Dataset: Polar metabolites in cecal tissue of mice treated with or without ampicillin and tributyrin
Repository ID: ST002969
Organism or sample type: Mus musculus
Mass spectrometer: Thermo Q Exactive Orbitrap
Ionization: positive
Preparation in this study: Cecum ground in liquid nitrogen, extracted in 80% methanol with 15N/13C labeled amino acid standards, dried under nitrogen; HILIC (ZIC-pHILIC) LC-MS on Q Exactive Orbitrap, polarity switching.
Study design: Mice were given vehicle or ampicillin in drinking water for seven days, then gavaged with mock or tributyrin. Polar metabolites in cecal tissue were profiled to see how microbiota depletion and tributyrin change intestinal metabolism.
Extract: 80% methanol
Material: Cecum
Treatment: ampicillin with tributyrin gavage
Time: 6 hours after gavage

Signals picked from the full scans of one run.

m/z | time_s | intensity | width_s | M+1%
237.133 | 151 | 1.2e5 | 14 | -
293.211 | 151 | 1.1e5 | 36 | -
264.181 | 151 | 1.1e5 | 13 | -
194.118 | 151 | 9.7e4 | 13 | -
170.118 | 151 | 9.6e4 | 25 | -
241.143 | 151 | 9.6e4 | 25 | -
146.118 | 151 | 9.1e4 | 13 | -
125.060 | 151 | 9.0e4 | 23 | -
243.123 | 151 | 8.9e4 | 16 | -
346.259 | 151 | 8.7e4 | 16 | -
379.249 | 151 | 8.3e4 | 18 | -
358.244 | 151 | 8.2e4 | 18 | -
266.160 | 151 | 7.8e4 | 14 | -
627.534 | 151 | 9.7e5 | 20 | 62
700.527 | 151 | 8.2e5 | 30 | 55
814.558 | 151 | 6.7e5 | 23 | -
679.474 | 151 | 6.7e5 | 20 | -
625.519 | 151 | 5.2e5 | 13 | 51
840.573 | 151 | 4.7e5 | 18 | 47
859.531 | 151 | 3.0e5 | 11 | -
258.116 | 153 | 9.8e5 | 9 | 13
135.102 | 153 | 5.8e5 | 13 | -
164.074 | 153 | 2.8e5 | 11 | -
117.091 | 153 | 2.6e5 | 13 | -
210.170 | 153 | 2.6e5 | 11 | -
268.176 | 153 | 2.2e5 | 13 | -
182.139 | 153 | 1.6e5 | 9 | -
290.142 | 153 | 1.6e5 | 9 | -
99.080 | 153 | 1.5e5 | 25 | -
186.149 | 153 | 1.5e5 | 18 | -
59.049 | 153 | 1.4e5 | 20 | -
131.070 | 153 | 1.4e5 | 16 | -
122.096 | 153 | 1.3e5 | 13 | -
89.059 | 153 | 1.3e5 | 23 | -
304.176 | 153 | 1.3e5 | 13 | -
301.216 | 153 | 1.0e5 | 14 | -
142.123 | 153 | 9.6e4 | 18 | -
267.180 | 153 | 9.4e4 | 18 | -
335.221 | 153 | 9.0e4 | 23 | -
262.122 | 153 | 8.9e4 | 20 | -
315.253 | 153 | 8.1e4 | 14 | -
350.217 | 153 | 8.1e4 | 16 | -
599.503 | 153 | 6.9e5 | 16 | 53
813.548 | 153 | 6.9e5 | 18 | -
798.563 | 153 | 4.9e5 | 32 | -
603.534 | 153 | 4.4e5 | 20 | -
601.519 | 153 | 4.2e5 | 14 | -
775.542 | 153 | 2.8e5 | 11 | -
577.518 | 153 | 2.6e5 | 20 | -
655.334 | 153 | 2.5e5 | 7 | -
690.469 | 153 | 2.5e5 | 14 | -
861.545 | 153 | 1.6e5 | 13 | -
165.112 | 155 | 6.4e5 | 9 | -
216.196 | 155 | 4.6e5 | 11 | 11
272.186 | 155 | 3.9e5 | 9 | -
255.159 | 155 | 3.6e5 | 14 | 17
210.134 | 155 | 2.4e5 | 11 | -
140.118 | 155 | 2.4e5 | 11 | -
182.058 | 155 | 1.7e5 | 11 | -
165.031 | 155 | 1.6e5 | 11 | -
317.211 | 155 | 1.3e5 | 18 | -
314.217 | 155 | 1.2e5 | 18 | -
344.243 | 155 | 1.2e5 | 22 | -
360.061 | 155 | 1.0e5 | 11 | -
234.170 | 155 | 9.8e4 | 11 | -
126.091 | 155 | 9.4e4 | 14 | -
103.075 | 155 | 8.8e4 | 13 | -
193.107 | 155 | 8.5e4 | 20 | -
247.165 | 155 | 8.0e4 | 14 | -
367.284 | 155 | 7.9e4 | 14 | -
214.144 | 155 | 7.7e4 | 20 | -
575.503 | 155 | 9.0e5 | 18 | -
791.563 | 155 | 8.1e5 | 20 | -
676.454 | 155 | 6.5e5 | 20 | -
674.439 | 155 | 5.0e5 | 20 | 47
852.558 | 155 | 4.4e5 | 13 | -
835.533 | 155 | 4.1e5 | 14 | -
680.448 | 155 | 4.0e5 | 18 | -
846.549 | 155 | 1.7e5 | 9 | -
172.133 | 156 | 8.6e5 | 18 | -
203.139 | 156 | 4.3e5 | 13 | 9
300.163 | 156 | 9.2e4 | 11 | -
715.608 | 157 | 4.9e5 | 23 | -
815.689 | 157 | 2.2e5 | 13 | -
604.537 | 157 | 2.2e5 | 9 | -
707.594 | 157 | 2.1e5 | 14 | -
860.534 | 157 | 2.0e5 | 14 | -
690.506 | 157 | 1.7e5 | 13 | -
850.594 | 157 | 1.4e5 | 9 | -
253.165 | 158 | 1.8e5 | 13 | -
128.107 | 158 | 1.4e5 | 16 | -
190.144 | 158 | 1.1e5 | 13 | -
187.096 | 158 | 1.0e5 | 22 | -
156.102 | 158 | 9.6e4 | 23 | -
135.065 | 158 | 9.0e4 | 7 | -
757.620 | 158 | 7.4e5 | 20 | -
636.423 | 158 | 7.0e5 | 18 | -
809.651 | 158 | 6.0e5 | 18 | -
664.454 | 158 | 4.7e5 | 18 | 53
576.507 | 158 | 3.3e5 | 18 | -
677.457 | 158 | 3.3e5 | 14 | -
662.439 | 158 | 2.5e5 | 18 | -
646.406 | 158 | 2.0e5 | 9 | -
636.459 | 158 | 1.8e5 | 11 | -
606.372 | 158 | 1.5e5 | 13 | -
260.132 | 160 | 5.9e5 | 16 | 14
274.274 | 160 | 4.1e5 | 14 | 16
327.201 | 160 | 3.0e5 | 9 | -
158.118 | 160 | 2.1e5 | 16 | -
234.134 | 160 | 1.9e5 | 13 | -
369.384 | 160 | 1.6e5 | 20 | -
309.206 | 160 | 1.4e5 | 18 | -
264.139 | 160 | 1.3e5 | 14 | -
160.097 | 160 | 1.2e5 | 13 | -
128.070 | 160 | 1.1e5 | 16 | -
269.211 | 160 | 1.1e5 | 13 | -
286.186 | 160 | 1.1e5 | 11 | -
141.102 | 160 | 9.7e4 | 13 | -
251.149 | 160 | 8.9e4 | 14 | -
173.136 | 160 | 8.4e4 | 20 | -
194.085 | 160 | 8.4e4 | 22 | -
200.128 | 160 | 8.1e4 | 18 | -
196.145 | 160 | 7.8e4 | 14 | -
654.433 | 160 | 2.9e5 | 14 | -
562.348 | 160 | 2.8e5 | 16 | -
666.468 | 160 | 1.7e5 | 7 | -
633.291 | 160 | 1.6e5 | 11 | -
219.113 | 162 | 6.8e5 | 13 | -
189.123 | 162 | 2.1e5 | 9 | -
202.086 | 162 | 1.6e5 | 11 | -
235.117 | 162 | 1.4e5 | 11 | -
149.023 | 162 | 1.3e5 | 9 | -
102.128 | 162 | 1.1e5 | 27 | -
243.159 | 162 | 9.8e4 | 13 | -
223.096 | 162 | 9.3e4 | 7 | -
717.590 | 162 | 3.3e5 | 14 | -
578.379 | 162 | 1.4e5 | 9 | -
185.128 | 164 | 4.6e5 | 16 | 11
290.269 | 164 | 4.5e5 | 13 | -
313.237 | 164 | 3.0e5 | 11 | 18
233.149 | 164 | 1.3e5 | 11 | -
258.170 | 164 | 9.6e4 | 13 | -
286.147 | 164 | 9.0e4 | 9 | -
253.128 | 164 | 8.6e4 | 18 | -
143.107 | 164 | 8.4e4 | 23 | -
237.148 | 164 | 8.1e4 | 30 | -
655.334 | 164 | 2.9e5 | 9 | -
648.423 | 164 | 2.7e5 | 11 | 41
506.316 | 164 | 2.6e5 | 13 | -
637.427 | 164 | 2.3e5 | 16 | -
577.373 | 164 | 2.1e5 | 9 | -
673.527 | 164 | 1.8e5 | 9 | -
599.286 | 164 | 1.6e5 | 9 | -
550.343 | 164 | 1.1e5 | 7 | -
100.076 | 165 | 9.9e5 | 9 | -
86.096 | 165 | 8.7e5 | 11 | -
186.112 | 165 | 6.0e5 | 9 | -
100.112 | 165 | 3.8e5 | 27 | -
258.279 | 165 | 2.5e5 | 11 | 19
253.155 | 165 | 2.4e5 | 23 | -
189.112 | 165 | 2.2e5 | 7 | -
74.060 | 165 | 1.8e5 | 41 | -
199.108 | 165 | 1.8e5 | 9 | -
143.082 | 165 | 1.8e5 | 20 | -
167.107 | 165 | 1.5e5 | 25 | -
370.259 | 165 | 1.3e5 | 11 | -
311.222 | 165 | 1.3e5 | 23 | -
304.158 | 165 | 1.3e5 | 9 | -
163.039 | 165 | 1.3e5 | 7 | -
88.112 | 165 | 1.2e5 | 27 | -
270.155 | 165 | 1.2e5 | 11 | -
83.049 | 165 | 1.2e5 | 13 | -
185.117 | 165 | 1.2e5 | 27 | -
87.044 | 165 | 1.1e5 | 43 | -
142.086 | 165 | 1.0e5 | 20 | -
127.075 | 165 | 1.0e5 | 30 | -
220.116 | 165 | 9.9e4 | 9 | -
212.164 | 165 | 9.6e4 | 11 | -
175.096 | 165 | 9.0e4 | 9 | -
337.237 | 165 | 8.8e4 | 14 | -
111.044 | 165 | 8.6e4 | 12 | -
538.350 | 166 | 5.0e5 | 18 | 33
462.291 | 166 | 4.2e5 | 11 | -
733.610 | 166 | 3.7e5 | 11 | -
456.405 | 166 | 3.6e5 | 11 | -
632.386 | 166 | 1.6e5 | 7 | -
466.389 | 166 | 1.5e5 | 7 | -
540.331 | 166 | 1.5e5 | 11 | -
88.076 | 167 | 8.8e5 | 25 | -
196.097 | 167 | 7.2e5 | 7 | -
382.143 | 167 | 6.4e5 | 7 | -
204.105 | 167 | 5.5e5 | 7 | -
132.102 | 167 | 3.9e5 | 56 | -
300.290 | 167 | 3.8e5 | 11 | 18
72.971 | 167 | 3.8e5 | 12 | -
139.112 | 167 | 2.9e5 | 9 | -
222.076 | 167 | 2.8e5 | 5 | -
397.179 | 167 | 2.3e5 | 7 | -
225.133 | 167 | 2.3e5 | 7 | -
148.097 | 167 | 2.3e5 | 9 | -
246.243 | 167 | 2.1e5 | 9 | -
207.123 | 167 | 2.1e5 | 9 | -
279.144 | 167 | 2.0e5 | 11 | -
296.170 | 167 | 2.0e5 | 12 | -
264.269 | 167 | 1.8e5 | 16 | -
418.265 | 167 | 1.7e5 | 9 | -
174.149 | 167 | 1.6e5 | 9 | -
266.284 | 167 | 1.6e5 | 11 | -
277.105 | 167 | 1.6e5 | 7 | -
234.149 | 167 | 1.5e5 | 7 | -
144.982 | 167 | 1.4e5 | 20 | -
163.096 | 167 | 1.3e5 | 7 | -
202.144 | 167 | 1.2e5 | 7 | -
382.243 | 167 | 1.1e5 | 5 | -
224.149 | 167 | 1.1e5 | 7 | -
117.102 | 167 | 8.5e4 | 11 | -
221.138 | 167 | 8.0e4 | 7 | -
175.087 | 167 | 7.9e4 | 5 | -
169.134 | 167 | 7.8e4 | 22 | -
606.449 | 167 | 7.1e5 | 12 | 42
474.357 | 167 | 4.2e5 | 7 | -
580.360 | 167 | 4.2e5 | 9 | -
604.433 | 167 | 3.6e5 | 7 | -
720.575 | 167 | 3.6e5 | 16 | -
476.373 | 167 | 3.2e5 | 7 | -
638.438 | 167 | 3.1e5 | 9 | -
592.434 | 167 | 2.8e5 | 7 | -
621.395 | 167 | 1.4e5 | 7 | -
230.248 | 169 | 9.9e5 | 7 | 11
238.165 | 169 | 4.3e5 | 9 | -
173.128 | 169 | 4.1e5 | 7 | -
414.358 | 169 | 3.2e5 | 9 | 27
122.027 | 169 | 3.0e5 | 14 | -
238.253 | 169 | 2.7e5 | 30 | -
353.232 | 169 | 2.7e5 | 12 | 20
374.239 | 169 | 2.1e5 | 9 | -
262.237 | 169 | 1.0e5 | 7 | -
226.128 | 169 | 1.0e5 | 11 | -
126.034 | 169 | 9.1e4 | 11 | -
272.258 | 169 | 8.8e4 | 7 | -
331.205 | 169 | 7.9e4 | 9 | -
500.306 | 169 | 6.4e5 | 7 | -
592.470 | 169 | 5.6e5 | 12 | -
440.373 | 169 | 4.1e5 | 9 | -
785.650 | 169 | 3.0e5 | 7 | -
177.112 | 171 | 6.1e5 | 9 | -
422.326 | 171 | 3.1e5 | 9 | 38
399.358 | 171 | 1.0e5 | 9 | -
85.027 | 171 | 9.1e4 | 9 | -
330.212 | 171 | 8.9e4 | 9 | -
572.370 | 171 | 1.0e6 | 11 | -
536.371 | 171 | 5.5e5 | 9 | -
200.145 | 172 | 8.2e5 | 7 | 12
368.280 | 172 | 5.4e5 | 9 | 24
107.070 | 172 | 5.1e5 | 11 | -
386.326 | 172 | 4.2e5 | 9 | 27
343.296 | 172 | 3.4e5 | 9 | -
342.264 | 172 | 2.5e5 | 7 | -
174.113 | 172 | 2.2e5 | 9 | -
199.149 | 172 | 2.1e5 | 7 | -
358.295 | 172 | 2.1e5 | 9 | -
371.327 | 172 | 1.9e5 | 9 | -
394.296 | 172 | 1.8e5 | 5 | -
231.170 | 172 | 1.7e5 | 7 | -
402.234 | 172 | 1.7e5 | 5 | -
172.097 | 172 | 1.3e5 | 31 | -
245.186 | 172 | 1.1e5 | 9 | -
412.342 | 172 | 1.1e5 | 9 | -
410.290 | 172 | 1.0e5 | 5 | -
382.259 | 172 | 1.0e5 | 7 | -
392.279 | 172 | 9.9e4 | 7 | -
85.028 | 172 | 9.8e4 | 11 | -
412.306 | 172 | 9.8e4 | 5 | -
666.434 | 173 | 1.0e6 | 9 | 42
508.340 | 173 | 9.8e5 | 9 | -
506.360 | 173 | 9.7e5 | 11 | -
462.298 | 173 | 9.5e5 | 5 | -
442.352 | 173 | 9.0e5 | 9 | -
456.332 | 173 | 8.7e5 | 7 | -
504.309 | 173 | 8.6e5 | 7 | 45
444.369 | 173 | 8.6e5 | 9 | -
536.335 | 173 | 8.0e5 | 7 | -
597.303 | 173 | 7.7e5 | 7 | -
531.309 | 173 | 7.6e5 | 9 | -
440.337 | 173 | 6.5e5 | 7 | -
621.304 | 173 | 6.1e5 | 7 | -
550.278 | 173 | 3.9e5 | 9 | -
552.330 | 173 | 3.5e5 | 7 | -
476.277 | 173 | 3.4e5 | 9 | -
743.436 | 173 | 3.2e5 | 9 | -
236.095 | 174 | 7.7e5 | 7 | -
198.053 | 174 | 7.2e5 | 51 | -
218.085 | 174 | 7.0e5 | 9 | 9
244.191 | 174 | 6.2e5 | 9 | -
181.026 | 174 | 6.2e5 | 51 | 5
239.139 | 174 | 5.0e5 | 9 | 16
288.217 | 174 | 4.9e5 | 7 | -
330.264 | 174 | 4.6e5 | 9 | 26
316.248 | 174 | 3.6e5 | 7 | -
226.180 | 174 | 3.2e5 | 9 | -
423.362 | 174 | 2.5e5 | 11 | 39
258.243 | 174 | 2.3e5 | 7 | -
314.233 | 174 | 2.3e5 | 7 | -
235.118 | 174 | 2.2e5 | 7 | -
314.181 | 174 | 2.1e5 | 7 | -
206.139 | 174 | 2.0e5 | 11 | -
416.337 | 174 | 1.9e5 | 7 | -
208.154 | 174 | 1.9e5 | 9 | -
299.149 | 174 | 1.9e5 | 7 | -
326.378 | 174 | 1.7e5 | 7 | -
240.102 | 174 | 1.7e5 | 7 | -
402.285 | 174 | 1.7e5 | 7 | -
124.087 | 174 | 1.6e5 | 32 | -
252.144 | 174 | 1.6e5 | 7 | -
222.092 | 174 | 1.6e5 | 9 | -
247.167 | 174 | 1.5e5 | 7 | -
353.174 | 174 | 1.5e5 | 5 | -
160.043 | 174 | 1.4e5 | 9 | -
324.138 | 174 | 1.4e5 | 7 | -
234.134 | 174 | 1.3e5 | 9 | -
227.176 | 174 | 1.3e5 | 9 | -
362.254 | 174 | 1.3e5 | 7 | -
286.202 | 174 | 1.2e5 | 7 | -
216.160 | 174 | 1.2e5 | 7 | -
230.175 | 174 | 1.1e5 | 9 | -
388.306 | 174 | 1.1e5 | 7 | -
302.196 | 174 | 1.1e5 | 7 | -
384.274 | 174 | 1.1e5 | 7 | -
360.275 | 174 | 1.0e5 | 7 | -
386.290 | 174 | 1.0e5 | 9 | -
414.321 | 174 | 9.4e4 | 7 | -
407.239 | 174 | 9.2e4 | 7 | -
207.138 | 174 | 9.1e4 | 9 | -
198.149 | 174 | 9.0e4 | 11 | -
216.123 | 174 | 9.0e4 | 9 | -
348.274 | 174 | 9.0e4 | 7 | -
400.269 | 174 | 8.5e4 | 7 | -
440.314 | 174 | 1.0e6 | 9 | -
515.315 | 174 | 9.0e5 | 9 | -
546.322 | 174 | 8.9e5 | 9 | -
468.346 | 174 | 8.0e5 | 9 | -
579.293 | 174 | 7.3e5 | 7 | -
441.373 | 174 | 6.5e5 | 11 | -
581.308 | 174 | 5.6e5 | 5 | -
599.317 | 174 | 5.2e5 | 7 | -
610.372 | 174 | 5.1e5 | 7 | -
667.297 | 174 | 5.0e5 | 7 | -
603.292 | 174 | 5.0e5 | 7 | -
694.464 | 174 | 4.9e5 | 11 | -
538.422 | 174 | 4.6e5 | 12 | -
514.284 | 174 | 4.6e5 | 9 | -
452.312 | 174 | 4.3e5 | 9 | -
652.417 | 174 | 2.7e5 | 11 | -
202.180 | 176 | 3.9e5 | 14 | 10
332.331 | 176 | 3.5e5 | 13 | 24
213.123 | 176 | 1.6e5 | 11 | -
204.123 | 176 | 1.1e5 | 29 | -
168.102 | 176 | 1.1e5 | 7 | -
318.300 | 176 | 8.4e4 | 11 | -
209.154 | 176 | 7.8e4 | 7 | -
554.325 | 176 | 7.1e5 | 9 | -
566.453 | 176 | 6.0e5 | 16 | -
572.337 | 176 | 4.8e5 | 7 | -
791.563 | 176 | 4.0e5 | 13 | -
767.456 | 176 | 2.8e5 | 5 | -
192.069 | 178 | 2.8e5 | 31 | -
188.128 | 178 | 9.0e4 | 13 | -
837.618 | 178 | 5.7e5 | 40 | -
836.544 | 178 | 5.3e5 | 18 | 61
790.620 | 178 | 4.9e5 | 25 | -
609.468 | 178 | 4.5e5 | 9 | -
747.608 | 178 | 4.4e5 | 43 | -
548.317 | 178 | 3.7e5 | 9 | 65
757.621 | 178 | 3.7e5 | 9 | -
795.608 | 178 | 3.3e5 | 69 | -
743.577 | 178 | 3.2e5 | 56 | -
594.485 | 178 | 3.2e5 | 14 | -
785.651 | 178 | 2.8e5 | 14 | -
793.592 | 178 | 2.5e5 | 58 | -
771.571 | 178 | 2.2e5 | 49 | -
736.576 | 178 | 1.9e5 | 16 | -
594.449 | 178 | 1.6e5 | 7 | -
241.204 | 180 | 7.9e5 | 18 | 25
170.118 | 180 | 1.3e5 | 14 | -
161.092 | 180 | 1.2e5 | 100 | -
478.321 | 180 | 7.7e5 | 25 | -
726.541 | 180 | 5.5e5 | 71 | -
772.619 | 180 | 4.6e5 | 43 | 46
753.561 | 180 | 4.5e5 | 54 | 63
776.556 | 180 | 4.0e5 | 60 | -
814.629 | 180 | 3.8e5 | 42 | 35
767.577 | 180 | 3.8e5 | 69 | -
562.332 | 180 | 3.4e5 | 7 | -
833.587 | 180 | 2.9e5 | 74 | -
796.619 | 180 | 2.7e5 | 56 | -
778.572 | 180 | 2.6e5 | 45 | -
723.515 | 180 | 2.5e5 | 62 | -
593.275 | 180 | 2.0e5 | 25 | -
738.506 | 180 | 1.9e5 | 56 | -
814.557 | 180 | 1.8e5 | 7 | -
